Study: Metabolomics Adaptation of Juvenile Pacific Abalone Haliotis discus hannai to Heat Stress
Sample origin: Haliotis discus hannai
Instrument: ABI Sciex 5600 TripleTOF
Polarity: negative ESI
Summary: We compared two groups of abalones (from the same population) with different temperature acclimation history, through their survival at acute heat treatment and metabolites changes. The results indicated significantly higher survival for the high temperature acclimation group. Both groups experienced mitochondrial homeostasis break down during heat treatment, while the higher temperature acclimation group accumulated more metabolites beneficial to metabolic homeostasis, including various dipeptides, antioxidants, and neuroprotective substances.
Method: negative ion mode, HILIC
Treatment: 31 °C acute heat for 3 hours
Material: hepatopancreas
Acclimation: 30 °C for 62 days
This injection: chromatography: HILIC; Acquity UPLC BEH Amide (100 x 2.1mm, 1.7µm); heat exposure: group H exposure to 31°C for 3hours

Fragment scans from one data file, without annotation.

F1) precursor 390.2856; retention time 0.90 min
59.016 = 50; 61.987 = 25; 78.919 = 50; 79.959 = 75; 80.964 = 75; 91.058 = 50; 92.064 = 25; 106.987 = 50; 112.954 = 21; 114.053 = 21; 115.050 = 21; 116.050 = 21; 116.899 = 21; 119.978 = 21; 122.976 = 25; 124.010 = 50; 128.055 = 25; 129.057 = 25; 136.005 = 50; 163.040 = 25; 164.075 = 25; 169.087 = 25; 182.821 = 25; 184.819 = 25; 194.021 = 25; 203.990 = 25; 244.031 = 25; 282.017 = 25; 286.074 = 25; 288.093 = 25; 291.034 = 25; 298.031 = 25; 300.194 = 75; 346.253 = 25; 360.235 = 25; 380.054 = 100.

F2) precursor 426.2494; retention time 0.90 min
61.988 = 9; 64.967 = 8; 71.013 = 8; 78.918 = 35; 79.957 = 18; 80.916 = 54; 94.987 = 8; 95.951 = 8; 96.967 = 9; 98.970 = 8; 106.989 = 9; 119.981 = 9; 122.978 = 9; 124.010 = 18; 129.049 = 9; 169.096 = 9; 294.012 = 8; 295.175 = 8; 296.059 = 8; 298.147 = 9; 300.045 = 8; 300.235 = 26; 302.077 = 9; 303.887 = 8; 304.232 = 8; 307.107 = 8; 308.041 = 8; 312.049 = 8; 313.048 = 8; 316.979 = 8; 320.082 = 8; 328.099 = 9; 382.158 = 18; 390.269 = 26; 406.934 = 9; 408.211 = 100.

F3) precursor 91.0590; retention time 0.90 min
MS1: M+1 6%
59.969 = 100; 74.988 = 33.

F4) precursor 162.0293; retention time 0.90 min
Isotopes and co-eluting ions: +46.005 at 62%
41.005 = 29; 42.000 = 33; 59.014 = 29; 64.019 = 29; 65.996 = 33; 72.992 = 29; 77.971 = 29; 78.915 = 29; 79.960 = 67; 80.914 = 100; 88.018 = 29; 90.009 = 29; 95.950 = 29; 96.961 = 29; 106.027 = 33; 116.050 = 29; 118.037 = 29; 133.014 = 29; 134.018 = 33; 146.050 = 29.

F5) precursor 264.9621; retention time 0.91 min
42.000 = 100; 59.015 = 8; 78.919 = 40; 79.959 = 8; 80.918 = 17; 91.053 = 27; 95.929 = 4; 96.961 = 43; 112.985 = 4; 119.978 = 8; 121.975 = 13; 122.981 = 4; 126.905 = 4; 163.040 = 4; 236.948 = 4; 247.032 = 4.

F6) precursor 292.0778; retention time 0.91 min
59.015 = 8; 61.990 = 28; 66.030 = 8; 78.045 = 8; 78.921 = 18; 79.959 = 100; 80.963 = 81; 81.947 = 8; 91.054 = 9; 94.976 = 9; 106.980 = 80; 119.973 = 9; 122.978 = 9; 141.071 = 18; 150.036 = 9; 152.072 = 18; 162.838 = 9; 167.978 = 8; 170.037 = 8; 173.059 = 8; 176.003 = 8; 184.039 = 18; 188.035 = 8; 190.029 = 8; 194.009 = 9; 200.045 = 9; 201.052 = 8; 205.045 = 8; 206.018 = 8; 210.088 = 8; 212.044 = 18; 216.037 = 8; 218.047 = 9; 226.053 = 9; 228.107 = 18; 265.151 = 9.

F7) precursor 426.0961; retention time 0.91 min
61.987 = 21; 78.919 = 42; 79.955 = 21; 80.913 = 42; 94.980 = 9; 96.010 = 9; 96.954 = 10; 100.971 = 9; 106.984 = 10; 115.917 = 9; 119.978 = 21; 122.984 = 10; 124.010 = 21; 129.051 = 10; 182.819 = 10; 188.004 = 10; 222.077 = 10; 274.856 = 10; 287.128 = 9; 291.082 = 9; 292.061 = 21; 295.216 = 9; 318.053 = 9; 318.164 = 21; 322.134 = 9; 324.064 = 9; 328.053 = 9; 328.160 = 9; 334.236 = 9; 338.228 = 9; 344.117 = 10; 346.117 = 9; 362.121 = 10; 382.117 = 10; 398.236 = 31; 408.225 = 100.

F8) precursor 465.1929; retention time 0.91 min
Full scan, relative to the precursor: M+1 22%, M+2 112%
78.918 = 100.

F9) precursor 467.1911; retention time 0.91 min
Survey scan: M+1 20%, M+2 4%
78.919 = 6; 80.916 = 100.

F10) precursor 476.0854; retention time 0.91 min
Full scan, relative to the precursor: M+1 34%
78.919 = 100; 80.919 = 6; 96.960 = 4; 119.975 = 13; 122.978 = 47; 158.845 = 30; 241.000 = 16; 283.267 = 12.

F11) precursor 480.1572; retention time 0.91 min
78.921 = 10; 80.916 = 100; 122.978 = 4; 124.007 = 4; 160.844 = 4; 162.841 = 51; 241.008 = 4; 476.077 = 6.

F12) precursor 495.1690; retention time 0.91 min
78.918 = 100; 80.915 = 11; 163.046 = 5; 192.006 = 5; 258.237 = 5; 301.210 = 11; 302.228 = 20.

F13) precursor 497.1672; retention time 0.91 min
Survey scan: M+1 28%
78.916 = 11; 80.916 = 100; 91.055 = 6; 163.038 = 9; 302.223 = 4; 303.238 = 11; 304.235 = 39; 417.028 = 4.

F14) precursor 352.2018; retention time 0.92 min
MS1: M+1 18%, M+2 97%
78.918 = 100; 80.918 = 34; 250.107 = 6; 280.038 = 6.

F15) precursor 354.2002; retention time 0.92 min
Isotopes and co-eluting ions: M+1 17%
78.919 = 12; 79.961 = 8; 80.915 = 100; 122.973 = 8; 124.011 = 8; 218.006 = 8.

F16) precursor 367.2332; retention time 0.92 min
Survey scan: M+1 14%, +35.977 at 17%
59.016 = 18; 78.920 = 53; 79.960 = 18; 80.919 = 100; 82.957 = 15; 94.976 = 70; 106.977 = 15; 109.027 = 15; 111.019 = 15; 117.014 = 15; 118.982 = 15; 119.970 = 18; 122.976 = 18; 124.013 = 35; 126.031 = 15; 134.947 = 15; 140.032 = 15; 149.044 = 15; 152.001 = 15; 155.032 = 15; 163.071 = 15; 184.819 = 15; 188.031 = 15; 193.012 = 15; 202.004 = 15; 220.025 = 15; 261.181 = 15; 265.150 = 15; 269.200 = 15; 271.175 = 15; 275.168 = 15; 276.108 = 15; 287.175 = 35; 297.000 = 18; 349.206 = 35; 354.050 = 18.

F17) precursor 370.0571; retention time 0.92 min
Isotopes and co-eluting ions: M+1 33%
42.000 = 40; 61.989 = 20; 78.919 = 100; 79.958 = 20; 80.914 = 60; 82.961 = 17; 86.022 = 17; 96.977 = 17; 99.923 = 17; 106.981 = 40; 119.978 = 20; 122.970 = 40; 124.005 = 40; 126.051 = 20; 134.994 = 17; 143.039 = 17; 155.067 = 17; 158.842 = 40; 175.874 = 40; 176.072 = 20; 226.865 = 20; 228.045 = 17; 262.054 = 20; 263.042 = 17; 266.037 = 20; 268.028 = 17; 270.028 = 17; 282.047 = 17; 284.081 = 17; 288.019 = 17; 289.115 = 17; 290.050 = 20; 292.018 = 17; 296.030 = 20; 324.028 = 20; 367.219 = 40.

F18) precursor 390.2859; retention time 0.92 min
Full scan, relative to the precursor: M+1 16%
45.002 = 17; 59.009 = 17; 71.018 = 17; 78.916 = 60; 79.956 = 60; 80.916 = 100; 91.055 = 40; 96.963 = 20; 106.980 = 40; 124.015 = 20; 136.005 = 20; 165.002 = 20; 182.838 = 20; 184.821 = 60; 196.021 = 17; 196.803 = 20; 204.030 = 20; 216.012 = 17; 217.013 = 17; 234.009 = 20; 238.990 = 17; 246.043 = 17; 254.957 = 17; 262.095 = 17; 264.035 = 17; 265.157 = 17; 282.099 = 17; 286.078 = 17; 288.086 = 40; 290.064 = 17; 294.007 = 17; 297.997 = 20; 300.069 = 17; 310.022 = 17; 346.229 = 20; 370.047 = 20.

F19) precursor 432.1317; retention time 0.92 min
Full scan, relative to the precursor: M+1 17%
78.918 = 100; 158.844 = 33.

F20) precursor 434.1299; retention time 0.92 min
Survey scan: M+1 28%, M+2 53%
78.918 = 100; 80.916 = 85; 160.844 = 52.

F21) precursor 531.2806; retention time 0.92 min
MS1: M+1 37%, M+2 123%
78.919 = 100; 80.914 = 13.

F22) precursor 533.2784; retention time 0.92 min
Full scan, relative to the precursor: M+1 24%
78.918 = 17; 80.915 = 100; 119.976 = 4; 122.973 = 4; 435.183 = 4; 489.275 = 4.

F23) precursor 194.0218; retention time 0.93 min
41.999 = 11; 79.956 = 73; 80.966 = 32; 86.024 = 7; 106.980 = 21; 121.990 = 4; 124.005 = 100.

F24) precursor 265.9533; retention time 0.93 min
41.998 = 6; 78.923 = 16; 79.956 = 36; 80.964 = 10; 92.057 = 6; 94.976 = 6; 96.957 = 6; 106.986 = 6; 119.976 = 100; 121.967 = 6; 122.978 = 16; 124.011 = 13; 136.007 = 6.

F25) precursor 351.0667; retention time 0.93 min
44.017 = 8; 59.011 = 8; 61.990 = 8; 68.989 = 8; 78.918 = 100; 79.958 = 10; 80.913 = 40; 81.961 = 8; 96.961 = 40; 101.062 = 8; 118.023 = 8; 119.979 = 20; 122.026 = 8; 122.979 = 10; 124.038 = 8; 125.035 = 20; 126.903 = 10; 131.043 = 8; 143.048 = 8; 146.084 = 8; 152.003 = 8; 163.001 = 10; 168.992 = 8; 184.995 = 10; 191.014 = 10; 208.040 = 8; 209.986 = 8; 216.014 = 8; 219.015 = 8; 225.008 = 20; 227.006 = 10; 230.040 = 10; 247.045 = 10; 255.227 = 20; 271.089 = 10; 271.226 = 20.

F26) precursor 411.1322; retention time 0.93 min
78.918 = 100; 80.915 = 62; 248.970 = 7; 313.175 = 6.

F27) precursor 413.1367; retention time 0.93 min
78.919 = 70; 79.955 = 4; 80.914 = 100; 119.978 = 4; 122.981 = 4; 311.181 = 4; 315.187 = 4; 411.237 = 4.

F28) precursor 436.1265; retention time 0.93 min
78.919 = 6; 80.918 = 100; 162.839 = 21.

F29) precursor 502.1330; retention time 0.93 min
78.920 = 75; 80.920 = 50; 81.983 = 21; 119.979 = 21; 122.974 = 25; 123.104 = 21; 140.979 = 21; 149.083 = 21; 154.007 = 21; 162.834 = 25; 163.046 = 25; 164.000 = 21; 180.819 = 25; 195.007 = 21; 203.080 = 21; 241.006 = 50; 309.277 = 100; 350.084 = 21; 356.226 = 25; 358.242 = 50; 359.107 = 21; 360.048 = 21; 376.121 = 21; 377.199 = 21; 377.972 = 21; 381.049 = 21; 381.230 = 21; 382.108 = 21; 384.036 = 21; 384.213 = 21; 386.160 = 21; 392.178 = 21; 397.041 = 21; 398.033 = 21; 402.143 = 21; 436.052 = 25.

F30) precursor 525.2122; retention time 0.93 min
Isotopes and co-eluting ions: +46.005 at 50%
78.919 = 29; 79.957 = 13; 80.915 = 100; 117.072 = 13; 119.971 = 29; 121.970 = 13; 122.973 = 44; 126.908 = 13; 127.026 = 13; 171.042 = 13; 182.830 = 13; 182.995 = 13; 184.829 = 13; 194.003 = 13; 202.010 = 13; 211.030 = 13; 212.995 = 13; 220.008 = 13; 239.877 = 13; 240.995 = 15; 243.002 = 13; 248.964 = 13; 332.258 = 15; 350.973 = 13; 354.044 = 13; 356.203 = 13; 356.805 = 13; 358.115 = 13; 381.139 = 13; 398.092 = 13; 401.070 = 13; 407.126 = 13; 422.111 = 13; 423.071 = 13; 427.839 = 13; 502.276 = 15.

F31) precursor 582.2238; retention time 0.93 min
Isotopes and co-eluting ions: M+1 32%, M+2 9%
78.923 = 9; 80.916 = 100; 470.257 = 10.

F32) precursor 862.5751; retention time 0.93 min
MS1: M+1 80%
78.919 = 15; 80.913 = 29; 119.982 = 12; 122.971 = 29; 160.839 = 12; 192.055 = 12; 244.887 = 12; 272.820 = 12; 274.811 = 29; 278.807 = 29; 369.774 = 29; 371.784 = 15; 373.773 = 29; 375.778 = 15; 468.725 = 29; 470.275 = 29; 470.732 = 73; 472.725 = 44; 473.122 = 15; 474.450 = 12; 474.738 = 15; 500.225 = 15; 565.662 = 15; 567.656 = 58; 569.670 = 100; 571.647 = 29; 582.178 = 29; 582.324 = 15; 598.815 = 12; 606.986 = 12; 627.821 = 12; 666.658 = 15; 763.534 = 15; 765.543 = 15; 800.572 = 15; 860.525 = 15.

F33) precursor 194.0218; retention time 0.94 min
42.000 = 6; 79.957 = 97; 80.966 = 49; 86.026 = 14; 94.986 = 4; 106.980 = 18; 121.995 = 5; 124.007 = 100.

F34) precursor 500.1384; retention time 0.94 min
78.916 = 75; 80.918 = 100; 96.956 = 21; 115.924 = 21; 122.975 = 50; 124.004 = 21; 125.007 = 21; 133.058 = 21; 153.000 = 21; 153.103 = 21; 163.047 = 25; 166.089 = 21; 169.057 = 21; 173.135 = 21; 182.821 = 21; 183.104 = 21; 186.086 = 25; 193.133 = 21; 202.964 = 21; 207.012 = 21; 299.167 = 50; 307.262 = 75; 328.175 = 25; 330.204 = 21; 332.110 = 21; 353.220 = 25; 354.116 = 21; 356.232 = 50; 360.043 = 21; 371.218 = 25; 377.035 = 21; 378.092 = 21; 398.115 = 21; 438.232 = 25; 470.266 = 100; 482.168 = 25.

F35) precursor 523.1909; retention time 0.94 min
61.989 = 11; 78.919 = 83; 79.957 = 13; 80.920 = 100; 94.980 = 13; 96.953 = 11; 119.971 = 26; 122.971 = 13; 124.010 = 13; 124.984 = 13; 139.039 = 11; 149.025 = 11; 160.835 = 13; 162.071 = 11; 162.836 = 11; 163.046 = 11; 192.002 = 13; 296.069 = 13; 329.253 = 13; 330.248 = 39; 335.231 = 11; 354.783 = 13; 377.761 = 11; 389.087 = 11; 395.056 = 11; 399.060 = 11; 402.191 = 11; 403.206 = 11; 415.036 = 11; 419.068 = 13; 419.198 = 11; 421.145 = 11; 423.152 = 11; 424.248 = 11; 468.126 = 13; 470.260 = 13.

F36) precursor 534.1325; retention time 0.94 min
78.920 = 24; 80.916 = 100; 119.976 = 6; 122.979 = 6; 124.973 = 6; 178.841 = 6; 194.023 = 6; 434.173 = 19; 452.189 = 11.

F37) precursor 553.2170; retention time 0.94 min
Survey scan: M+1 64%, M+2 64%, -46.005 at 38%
78.918 = 100; 80.918 = 19; 119.974 = 7; 122.978 = 7; 509.245 = 7.

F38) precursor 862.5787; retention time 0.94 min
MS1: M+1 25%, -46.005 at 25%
78.919 = 10; 119.978 = 10; 122.981 = 10; 175.871 = 10; 182.830 = 10; 274.818 = 20; 276.818 = 20; 371.774 = 20; 373.773 = 20; 375.751 = 10; 466.725 = 10; 468.734 = 50; 470.726 = 79; 472.725 = 69; 474.710 = 30; 565.682 = 20; 567.683 = 84; 567.927 = 10; 569.667 = 100; 571.681 = 20; 646.179 = 8; 664.653 = 10; 666.665 = 8; 668.630 = 20; 669.375 = 8; 698.807 = 8; 703.936 = 8; 719.584 = 8; 722.328 = 8; 765.552 = 10; 767.563 = 10; 769.562 = 10; 780.445 = 10; 818.573 = 20; 858.503 = 10; 860.530 = 10.

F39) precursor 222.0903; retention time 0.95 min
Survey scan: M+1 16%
42.006 = 5; 61.987 = 5; 78.033 = 5; 78.916 = 14; 79.957 = 100; 80.964 = 18; 96.012 = 5; 99.082 = 5; 106.981 = 23; 112.040 = 5; 114.090 = 5; 119.978 = 79; 124.010 = 9; 156.103 = 9; 158.122 = 9.

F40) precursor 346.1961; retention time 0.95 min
41.998 = 6; 50.916 = 6; 61.985 = 7; 78.918 = 14; 79.960 = 14; 80.962 = 21; 86.023 = 7; 91.058 = 6; 94.980 = 7; 97.008 = 6; 98.034 = 6; 106.983 = 21; 122.976 = 7; 124.015 = 7; 126.901 = 7; 164.030 = 7; 190.029 = 7; 193.964 = 14; 223.978 = 7; 238.128 = 6; 239.029 = 6; 239.140 = 6; 241.119 = 6; 242.054 = 6; 245.193 = 6; 245.990 = 6; 248.188 = 6; 258.077 = 6; 259.212 = 6; 264.028 = 6; 265.902 = 7; 266.062 = 7; 280.064 = 7; 318.033 = 7; 318.133 = 7; 319.169 = 100.
